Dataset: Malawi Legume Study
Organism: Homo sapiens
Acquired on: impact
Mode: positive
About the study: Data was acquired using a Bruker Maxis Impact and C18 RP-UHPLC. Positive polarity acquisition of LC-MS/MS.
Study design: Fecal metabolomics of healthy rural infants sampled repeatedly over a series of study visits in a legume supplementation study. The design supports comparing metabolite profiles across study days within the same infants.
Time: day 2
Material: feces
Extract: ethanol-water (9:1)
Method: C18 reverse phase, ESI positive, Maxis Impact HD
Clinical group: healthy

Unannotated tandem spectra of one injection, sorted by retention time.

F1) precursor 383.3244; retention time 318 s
MAJOR (> 30 %): 383.323
MODERATE (5–30 %): 95.082 107.082 121.002 121.105 123.114 127.110 131.082 151.144 159.113 175.118 203.176 257.185 257.217 365.309 366.306 367.287 381.236

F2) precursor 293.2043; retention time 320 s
MAJOR (> 30 %): 293.204
MODERATE (5–30 %): 91.055 117.070 123.077 142.073 177.016 221.941 222.879 224.164 225.110 229.112 238.876 247.115 261.166 265.136 275.187 279.028 291.184

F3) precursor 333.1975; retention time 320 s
MAJOR (> 30 %): 149.057 333.197
MODERATE (5–30 %): 85.093 95.085 99.118 109.098 122.044 166.077 177.042 209.083 212.081 225.043 271.135 290.015 293.042 294.981 320.381 331.191

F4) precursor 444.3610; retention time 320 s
MAJOR (> 30 %): 442.338 444.360
MODERATE (5–30 %): 85.028 130.048 138.053 148.059 150.136 151.972 194.001 295.236 363.006 385.799 404.207 408.306 413.975 426.319 428.175 428.312

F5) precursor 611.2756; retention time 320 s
MAJOR (> 30 %): 611.280
MODERATE (5–30 %): 86.095 173.140 189.105 229.135 246.763 285.017 289.145 297.117 298.122 325.141 384.194 403.172 446.207 453.235 503.419 534.207 571.124

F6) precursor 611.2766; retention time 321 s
MAJOR (> 30 %): 611.276
MODERATE (5–30 %): 89.058 137.052 139.090 206.066 209.106 210.111 280.135 297.116 325.150 373.233 384.171 413.223 421.990 427.028 495.561 523.216 588.291

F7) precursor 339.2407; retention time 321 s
MAJOR (> 30 %): 265.125 337.098 339.243
MODERATE (5–30 %): 120.083 137.134 159.113 189.120 195.095 209.108 229.100 243.122 247.095 284.178 294.169 301.217 329.660 337.200 337.233

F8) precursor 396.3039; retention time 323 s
MAJOR (> 30 %): 85.027 394.291 396.301
MODERATE (5–30 %): 86.032 95.084 123.114 135.115 145.097 303.161 336.173 338.236 374.180 374.222 383.983 394.216
MINOR (≤ 5 %): 136.115 171.114 203.105

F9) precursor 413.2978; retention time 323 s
MAJOR (> 30 %): 133.061 281.132
MODERATE (5–30 %): 85.025 95.084 113.055 119.083 123.115 134.057 159.115 201.160 264.120 297.736 306.305 343.020 371.150 395.284 398.324 413.297

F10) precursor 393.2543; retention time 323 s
MAJOR (> 30 %): 393.254
MODERATE (5–30 %): 85.027
MINOR (≤ 5 %): 79.057 95.087 97.101 107.084 111.115 121.098 133.068 144.100 157.044 191.176 247.051 277.130 321.223 334.091 351.164 360.732

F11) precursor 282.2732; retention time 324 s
MAJOR (> 30 %): 282.274
MODERATE (5–30 %): 81.068 83.081 101.055 107.080 133.061 137.123 149.008 157.116 195.009 195.160 208.928 210.052 212.200 213.194 219.132 223.890 266.241

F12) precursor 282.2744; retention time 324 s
MAJOR (> 30 %): 282.277
MODERATE (5–30 %): 79.052 95.084 252.265 264.265
MINOR (≤ 5 %): 76.036 82.069 85.099 97.100 105.067 133.061 171.030 188.918 191.111 219.131 229.133 247.188 254.270

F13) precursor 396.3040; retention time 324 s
MAJOR (> 30 %): 394.290 396.304
MODERATE (5–30 %): 85.027 394.225
MINOR (≤ 5 %): 84.921 95.083 129.076 138.101 139.019 144.101 147.028 149.114 217.191 227.122 235.210 349.101 365.116 370.019

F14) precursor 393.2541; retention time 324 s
MAJOR (> 30 %): 85.027 393.255
MODERATE (5–30 %): 81.071 391.243
MINOR (≤ 5 %): 83.090 91.053 105.067 121.099 144.098 154.948 157.012 189.156 227.090 309.165 325.071 337.234 355.224 360.018

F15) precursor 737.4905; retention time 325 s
MAJOR (> 30 %): 737.490
MINOR (≤ 5 %): 118.082 123.080 164.066 166.065 201.158 282.256 300.037 351.942 366.135 371.167 387.112 389.207 407.662 531.154 563.288 574.787 629.008

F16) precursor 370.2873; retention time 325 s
MAJOR (> 30 %): 85.026 370.288
MODERATE (5–30 %): 368.274
MINOR (≤ 5 %): 81.069 86.027 93.067 100.071 119.086 121.097 144.098 147.119 185.131 191.174 209.184 268.252 311.218 367.911 368.243

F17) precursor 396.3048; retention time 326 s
MAJOR (> 30 %): 85.027 394.283 396.304
MODERATE (5–30 %): 133.097 144.099
MINOR (≤ 5 %): 93.078 95.085 121.100 133.056 194.042 233.107 235.204 282.001 304.131 337.231 337.273 373.227 376.719

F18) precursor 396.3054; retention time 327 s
MAJOR (> 30 %): 85.027 394.287 396.305
MODERATE (5–30 %): 144.096 373.222
MINOR (≤ 5 %): 83.083 86.031 95.082 109.100 119.082 146.104 192.167 201.039 326.078 361.226 374.164 391.220 394.193

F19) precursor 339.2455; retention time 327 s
MAJOR (> 30 %): 337.100 339.246
MODERATE (5–30 %): 304.754
MINOR (≤ 5 %): 112.991 125.132 147.115 152.963 172.923 177.004 213.134 222.994 276.786 277.186 293.109 293.927 297.010 319.272 331.236

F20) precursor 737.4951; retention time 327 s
MAJOR (> 30 %): 737.491
MODERATE (5–30 %): 176.920 282.273 391.238 430.720 437.189 536.288 730.220
MINOR (≤ 5 %): 129.067 200.135 338.138 376.219 426.193 429.076 465.085 576.225 718.016 734.434

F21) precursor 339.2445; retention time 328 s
MAJOR (> 30 %): 337.098 339.245
MINOR (≤ 5 %): 81.069 95.084 123.063 136.078 137.055 137.091 161.097 265.125 296.097 299.041 329.001 329.225 329.737 336.894 337.229 337.251

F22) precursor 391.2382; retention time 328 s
MAJOR (> 30 %): 391.240
MODERATE (5–30 %): 85.028 93.070 123.115 129.104 138.014 172.133 192.938 203.928 211.089 243.134 260.965 280.943 333.173 353.105 387.121 389.191
MINOR (≤ 5 %): 145.061

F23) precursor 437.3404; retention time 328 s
MAJOR (> 30 %): 437.341
MODERATE (5–30 %): 81.066 85.033 95.085 130.049 139.112 140.071 158.095 175.117 245.069 322.285 329.248 349.107 367.189 383.319 401.302 435.264 435.340

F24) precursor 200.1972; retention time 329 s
MAJOR (> 30 %): 200.196
MODERATE (5–30 %): 88.075 107.947 137.047 155.073 164.039 176.979 177.950 185.095 191.003 193.036

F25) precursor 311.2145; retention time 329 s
MAJOR (> 30 %): 293.205
MODERATE (5–30 %): 95.083 133.095 275.196 294.210
MINOR (≤ 5 %): 99.079 109.103 151.083 165.124 177.120 189.111 195.133 223.118 265.212 274.929 290.173 295.226 309.130

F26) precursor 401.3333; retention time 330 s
MAJOR (> 30 %): 365.318 383.324
MODERATE (5–30 %): 99.084 115.052 133.061 133.099 145.098 163.137 171.117 173.125 227.174 241.196 255.210 268.223 281.226 301.248 366.317 384.314

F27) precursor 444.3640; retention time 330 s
MAJOR (> 30 %): 442.344 444.361
MODERATE (5–30 %): 85.027 95.083 146.114 148.059 181.100 245.213 247.238 277.004 295.171 299.254 318.280 373.225 383.142 428.184 428.322 431.979

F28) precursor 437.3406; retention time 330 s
MAJOR (> 30 %): 437.341
MODERATE (5–30 %): 140.068 158.088 378.299 383.321 401.335 420.318 435.277
MINOR (≤ 5 %): 85.028 118.916 163.142 253.197 270.249 297.237 353.201 383.288 417.230 427.771

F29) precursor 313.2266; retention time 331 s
MAJOR (> 30 %): 293.204 313.229
MODERATE (5–30 %): 81.067 139.106 149.057 178.138 193.200 220.153 229.151 232.118 250.103 271.111 275.193 276.210 291.217 294.201 295.217 307.024

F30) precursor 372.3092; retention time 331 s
MAJOR (> 30 %): 85.026 370.290 372.304
MODERATE (5–30 %): 306.269 313.231 354.288
MINOR (≤ 5 %): 95.086 122.025 134.973 141.076 167.106 196.025 220.038 253.130 268.153 329.992 338.000 352.263

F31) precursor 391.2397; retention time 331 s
MAJOR (> 30 %): 391.240
MODERATE (5–30 %): 389.221
MINOR (≤ 5 %): 126.020 144.099 173.048 241.059 245.066 290.061 296.786 297.184 333.194 334.004 334.180 342.013 349.162 367.150 368.144 385.098

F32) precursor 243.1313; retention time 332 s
MAJOR (> 30 %): 243.132
MODERATE (5–30 %): 88.040 139.107 192.091 198.144 199.023 205.032
MINOR (≤ 5 %): 109.062 161.126

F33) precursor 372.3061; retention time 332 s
MAJOR (> 30 %): 85.026 370.292 372.304
MODERATE (5–30 %): 179.141 311.212 313.231 352.247 354.291
MINOR (≤ 5 %): 81.067 99.075 135.115 144.099 209.189 278.218 293.205 336.286 337.265 370.241

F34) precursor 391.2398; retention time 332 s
MAJOR (> 30 %): 391.236
MODERATE (5–30 %): 81.068 85.026 95.047 123.083 123.111 128.104 133.061 153.014 165.129 337.092 340.211 351.167 355.188 357.168 367.179 370.005 389.224

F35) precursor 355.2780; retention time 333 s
MAJOR (> 30 %): 355.281
MODERATE (5–30 %): 79.054 81.069 85.027 98.101 115.068 126.039 133.098 161.127 165.155 175.143 228.123 243.205 263.232 264.231 310.061 337.106 353.235

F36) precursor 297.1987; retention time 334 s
MAJOR (> 30 %): 282.274 297.199
MODERATE (5–30 %): 204.110 252.266 295.216
MINOR (≤ 5 %): 81.068 95.084 99.082 111.955 123.112 133.103 137.056 181.113 205.106 221.076 264.265 277.211 282.198

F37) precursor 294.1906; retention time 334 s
MAJOR (> 30 %): 112.027 203.108 294.190
MODERATE (5–30 %): 95.080 97.098 109.099 114.024 121.031 131.001 137.058 149.009 167.019 203.079 223.046 275.148 277.174
MINOR (≤ 5 %): 85.100 183.180

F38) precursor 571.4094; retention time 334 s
MAJOR (> 30 %): 297.198
MODERATE (5–30 %): 203.110 294.190 294.692 298.204 431.295 431.797
MINOR (≤ 5 %): 112.026 295.193 299.203 432.300

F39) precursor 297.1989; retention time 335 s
MAJOR (> 30 %): 282.275 297.199
MODERATE (5–30 %): 252.264
MINOR (≤ 5 %): 83.084 95.085 107.083 121.098 137.061 204.113 205.108 211.194 223.172 264.266 271.147 277.177 278.174 279.187 295.195

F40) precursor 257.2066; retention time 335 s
MAJOR (> 30 %): 257.207
MODERATE (5–30 %): 85.100 109.099 188.076 240.265
MINOR (≤ 5 %): 79.051 95.085 96.086 97.097 144.102 156.029 158.116 168.100 178.121 183.170 185.074 196.949 231.968

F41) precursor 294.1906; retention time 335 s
MAJOR (> 30 %): 112.026 121.032 149.009 203.110 294.194
MODERATE (5–30 %): 77.892 81.068 131.000 137.057 151.110 165.120 183.167 203.073 204.115 223.046 224.119 275.148 277.176

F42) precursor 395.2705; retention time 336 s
MAJOR (> 30 %): 395.271
MINOR (≤ 5 %): 85.026 257.139

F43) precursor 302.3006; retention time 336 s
MAJOR (> 30 %): 282.273 283.279
MODERATE (5–30 %): 81.068 252.265 264.263 284.290 302.300
MINOR (≤ 5 %): 79.051 95.083 121.100 253.274 254.279 266.252 266.283 285.291 300.285

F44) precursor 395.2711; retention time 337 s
MAJOR (> 30 %): 395.270
MINOR (≤ 5 %): 85.027 392.761 393.244

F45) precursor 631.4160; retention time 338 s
MAJOR (> 30 %): 261.098 335.184 353.196 631.415
MODERATE (5–30 %): 213.075 222.917 225.078 243.090 317.177 318.179 333.199 336.184 353.147 354.196
MINOR (≤ 5 %): 252.078 282.321 285.140 355.202

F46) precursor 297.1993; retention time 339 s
MAJOR (> 30 %): 282.275 297.199
MODERATE (5–30 %): 252.264 295.222
MINOR (≤ 5 %): 81.068 83.087 85.106 95.085 121.098 123.117 135.112 149.009 172.084 173.133 219.207 275.140 279.214 293.161

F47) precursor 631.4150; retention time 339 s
MAJOR (> 30 %): 257.138 275.150 335.186 353.198 354.195 359.167 377.176 631.412
MODERATE (5–30 %): 239.127 261.098 276.152 331.172 333.199 347.167 359.218 585.402 587.392 588.398

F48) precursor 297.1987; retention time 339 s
MAJOR (> 30 %): 297.200
MODERATE (5–30 %): 255.226 282.275 295.221
MINOR (≤ 5 %): 85.030 93.066 94.072 95.082 97.097 109.097 135.115 163.146 219.207 237.220 238.218 252.262 264.266 294.693

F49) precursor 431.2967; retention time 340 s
MAJOR (> 30 %): 294.191 294.694
MODERATE (5–30 %): 130.998 203.109 257.136 275.146 295.196 303.196 311.185 314.702 349.183
MINOR (≤ 5 %): 112.025 149.010 223.043 293.161 294.129 329.195 331.177

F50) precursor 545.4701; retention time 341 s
MAJOR (> 30 %): 255.228
MODERATE (5–30 %): 219.207 237.217 256.230
MINOR (≤ 5 %): 83.085 121.099 123.115 129.088 135.114 139.109 149.130 163.147 167.139 171.133 238.223

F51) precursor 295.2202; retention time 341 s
MAJOR (> 30 %): 295.220
MODERATE (5–30 %): 149.129 204.105 219.208 237.219 255.228
MINOR (≤ 5 %): 84.081 119.084 123.042 129.094 133.090 209.119 245.049 256.229 257.145 266.107 275.153 293.199

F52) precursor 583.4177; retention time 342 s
MAJOR (> 30 %): 311.183 329.199 347.203 583.418
MODERATE (5–30 %): 140.986 175.189 182.079 193.191 195.045 263.229 272.123 312.188 330.715 348.207 411.248 453.219 546.358 581.393

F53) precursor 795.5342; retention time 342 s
MAJOR (> 30 %): 795.534
MODERATE (5–30 %): 791.581
MINOR (≤ 5 %): 124.083 142.934 179.972 256.159 308.163 315.195 465.204 495.233 501.152 521.308 532.233 545.179 565.714 662.726 723.080 780.495

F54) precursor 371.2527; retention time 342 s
MAJOR (> 30 %): 85.026
MODERATE (5–30 %): 107.084 121.099 144.099 211.201 235.167 277.212 279.224 313.226 314.236 347.205 353.202 353.246 371.257
MINOR (≤ 5 %): 163.106 175.106 185.090 352.264

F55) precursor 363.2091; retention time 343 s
MAJOR (> 30 %): 363.209
MINOR (≤ 5 %): 138.143 151.082 161.095 168.010 206.126 234.089 255.214 279.238 280.101 299.706 302.251 317.008 318.202 325.204 329.174 332.144 361.179

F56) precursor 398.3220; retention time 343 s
MAJOR (> 30 %): 85.026 396.304 398.319
MODERATE (5–30 %): 81.072 113.000 124.967 149.125 244.163 271.079 275.739 288.921 311.186 313.206 316.816 337.188 337.228 347.206 349.215

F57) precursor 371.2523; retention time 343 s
MAJOR (> 30 %): 85.027
MODERATE (5–30 %): 144.101 163.112 211.197 313.232 314.238 352.287 354.299 369.341 371.250
MINOR (≤ 5 %): 87.055 159.112 175.899 183.096 261.140 327.189 335.180 355.264

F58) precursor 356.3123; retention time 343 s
MAJOR (> 30 %): 320.288
MODERATE (5–30 %): 76.037 77.009 81.067 122.096 129.010 273.872 278.280 290.281 291.289 297.189 308.170 320.249 321.295 338.294 339.299 340.241 340.281

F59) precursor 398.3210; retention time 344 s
MAJOR (> 30 %): 396.305 398.319
MODERATE (5–30 %): 85.027 133.063 144.099 182.097 218.047 329.199 337.234 339.241 353.278 359.167 381.316 396.224
MINOR (≤ 5 %): 283.259 307.919 378.209 380.300

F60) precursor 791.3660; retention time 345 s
MAJOR (> 30 %): 407.179
MODERATE (5–30 %): 408.181 644.006 786.985
MINOR (≤ 5 %): 133.101 154.941 157.018 201.028 321.194 323.235 337.660 408.127 409.252 498.115 514.196 586.576 708.342 787.655

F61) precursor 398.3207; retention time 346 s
MAJOR (> 30 %): 85.027 396.310 398.320
MODERATE (5–30 %): 270.066 339.210 339.253 353.201 380.316 395.393 396.268
MINOR (≤ 5 %): 189.163 207.097 278.218 319.216 338.220 341.204 364.317 377.245

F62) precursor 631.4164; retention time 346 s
MAJOR (> 30 %): 335.186 353.196 631.418
MODERATE (5–30 %): 241.067 259.078 317.174 318.175 336.194 337.221 354.202 355.199 356.310 371.206 595.390 613.405 613.455 614.428 628.042

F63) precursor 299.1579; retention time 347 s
MAJOR (> 30 %): 299.158
MODERATE (5–30 %): 81.067 95.082 121.100 252.267 264.258 279.224 280.225 282.276 283.286
MINOR (≤ 5 %): 84.089 107.087 135.119 151.145 195.145 211.195 227.125 257.073

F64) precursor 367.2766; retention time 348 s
MAJOR (> 30 %): 367.276
MODERATE (5–30 %): 85.025 144.059 147.113 160.071 193.195 207.086 218.194 222.992 227.000 309.184 327.200 334.072 334.308 347.147 365.129 365.166 365.277

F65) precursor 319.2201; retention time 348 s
MAJOR (> 30 %): 319.221
MODERATE (5–30 %): 107.087 111.114 119.086 134.104 152.121 158.077 174.133 186.085 189.039 196.098 217.075 219.014 261.183 278.927 301.204 306.129 317.170

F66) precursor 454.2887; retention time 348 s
MAJOR (> 30 %): 313.269 314.275 452.308
MODERATE (5–30 %): 95.082 109.100 110.067 118.085 127.017 136.929 175.112 216.056 331.118 437.174 437.286 437.492
MINOR (≤ 5 %): 285.241 320.213 411.234

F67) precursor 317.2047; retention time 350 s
MAJOR (> 30 %): 317.204
MODERATE (5–30 %): 149.056 315.184
MINOR (≤ 5 %): 81.028 85.027 148.079 148.989 150.062 160.019 165.041 176.070 184.046 260.157 271.220 282.225 298.310 301.285 306.129

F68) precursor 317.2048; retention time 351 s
MAJOR (> 30 %): 317.202
MODERATE (5–30 %): 149.059 150.061 184.045 235.149 271.155 315.202
MINOR (≤ 5 %): 123.041 126.089 148.993 156.039 167.009 169.038 215.059 240.018 256.090 271.982 313.989

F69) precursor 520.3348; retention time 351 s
MAJOR (> 30 %): 104.105 184.070 520.335
MODERATE (5–30 %): 124.999 185.075 502.322
MINOR (≤ 5 %): 145.003 258.107 302.989 314.158 322.034 351.209 354.941 355.212 385.142 436.253 441.319 503.326

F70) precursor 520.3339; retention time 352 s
MAJOR (> 30 %): 104.106 184.072 520.336
MODERATE (5–30 %): 86.096 124.998
MINOR (≤ 5 %): 93.068 185.076 213.044 264.272 287.116 305.133 336.145 350.310 391.278 431.198 498.051 502.316 517.320

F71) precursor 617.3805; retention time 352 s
MAJOR (> 30 %): 617.381
MODERATE (5–30 %): 229.916 245.938 247.930 251.916 266.919 267.935 269.932 277.085 309.952 314.303 329.956 393.969 413.971 455.977 475.994 525.342 540.005

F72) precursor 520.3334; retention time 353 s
MAJOR (> 30 %): 104.105 184.070 520.333
MODERATE (5–30 %): 86.096 124.998 502.324
MINOR (≤ 5 %): 113.055 166.060 184.135 335.129 337.279 339.288 344.210 439.012 503.329 512.579 517.708 518.350

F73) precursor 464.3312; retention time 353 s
MAJOR (> 30 %): 136.075 182.077
MODERATE (5–30 %): 99.978 135.116 141.123 165.051 183.082 248.093 263.092 313.132 355.220 361.933 377.196 378.069 421.228 446.329 447.324 462.270

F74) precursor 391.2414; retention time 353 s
MAJOR (> 30 %): 391.240
MODERATE (5–30 %): 137.125 181.129 219.017 389.206 389.250
MINOR (≤ 5 %): 85.020 86.030 141.071 165.001 205.183 238.072 238.921 245.105 299.137 314.066 377.310 385.277
